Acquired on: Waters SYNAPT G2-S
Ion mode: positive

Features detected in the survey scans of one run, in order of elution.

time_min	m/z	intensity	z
15.38	160.901	2.8e2	-
15.38	665.583	1.5e2	-
15.40	194.153	4.2e2	-
15.40	171.149	4.2e2	-
15.40	348.325	3.0e2	-
15.40	139.915	1.6e2	-
15.42	694.179	2.4e2	-
15.42	258.277	1.9e2	-
15.42	156.066	1.8e2	-
15.45	181.171	2.7e2	-
15.45	189.113	2.0e2	-
15.45	801.240	1.9e2	-
15.45	705.127	1.4e2	-
15.47	354.284	3.8e2	-
15.47	143.028	2.4e2	-
15.47	429.237	2.2e2	-
15.47	125.107	1.5e2	-
15.49	103.075	2.9e2	-
15.49	175.133	2.8e2	-
15.49	181.168	1.7e2	-
15.50	212.237	4.7e2	1
15.50	176.875	3.4e2	-
15.50	133.065	1.9e2	-
15.52	281.050	2.7e2	-
15.52	625.310	1.9e2	-
15.52	166.097	1.7e2	-
15.52	240.986	1.6e2	-
15.52	429.086	1.5e2	-
15.52	310.201	1.4e2	-
15.54	762.211	2.6e2	-
15.55	835.233	3.3e2	-
15.55	801.249	1.7e2	-
15.55	516.539	1.7e2	-
15.57	399.250	2.2e2	-
15.62	762.220	2.7e2	-
15.62	836.235	2.5e2	-
15.62	429.243	1.7e2	-
15.62	226.109	1.5e2	-
15.63	359.237	1.6e2	-
15.63	659.477	1.6e2	-
15.63	681.993	1.5e2	-
15.65	751.237	3.4e2	-
15.65	551.631	2.9e2	-
15.65	712.216	1.5e2	-
15.67	707.125	1.4e2	-
15.69	779.142	2.2e2	-
15.69	258.279	1.9e2	-
15.69	335.342	1.8e2	-
15.69	158.013	1.8e2	-
15.74	752.233	3.5e2	-
15.74	711.209	3.4e2	-
15.74	439.171	2.5e2	-
15.74	665.577	1.4e2	-
15.75	165.113	2.4e2	-
15.77	241.272	3.7e2	-
15.77	762.212	3.0e2	1
15.77	139.124	2.0e2	-
15.79	348.325	2.5e2	-
15.79	271.165	2.0e2	-
15.79	376.356	1.8e2	-
15.81	175.132	1.7e2	-
15.82	199.180	2.1e2	-
15.82	123.041	1.7e2	-
15.82	189.113	1.6e2	-
15.84	209.153	2.2e2	-
15.84	681.491	1.5e2	-
15.86	375.217	2.1e2	-
15.86	753.242	1.9e2	-
15.86	139.915	1.8e2	-
15.89	306.306	4.4e2	1
15.89	835.233	3.7e2	-
15.89	213.113	2.9e2	-
15.89	346.312	1.9e2	-
15.89	158.011	1.5e2	-
15.92	129.138	1.5e2	-
15.94	171.149	4.3e2	-
15.94	174.090	1.6e2	-
15.94	179.118	1.4e2	-
15.96	663.447	1.7e2	-
15.97	612.191	3.3e2	-
15.97	230.251	2.6e2	-
15.97	705.123	1.8e2	-
15.99	217.107	2.3e2	-
15.99	159.008	2.0e2	-
16.01	761.210	3.7e2	-
16.01	310.200	1.5e2	-
16.02	625.311	1.8e2	-
16.04	515.543	3.5e2	-
16.06	731.133	1.9e2	-
16.06	355.069	1.8e2	-
16.08	354.282	3.7e2	-
16.08	335.343	2.2e2	-
16.09	280.099	2.4e2	-
16.11	165.113	2.6e2	-
16.11	835.225	1.5e2	-
16.11	177.114	1.5e2	-
16.11	659.980	1.4e2	-
16.13	693.178	3.5e2	-
16.13	516.537	1.8e2	-
16.16	281.051	2.5e2	-
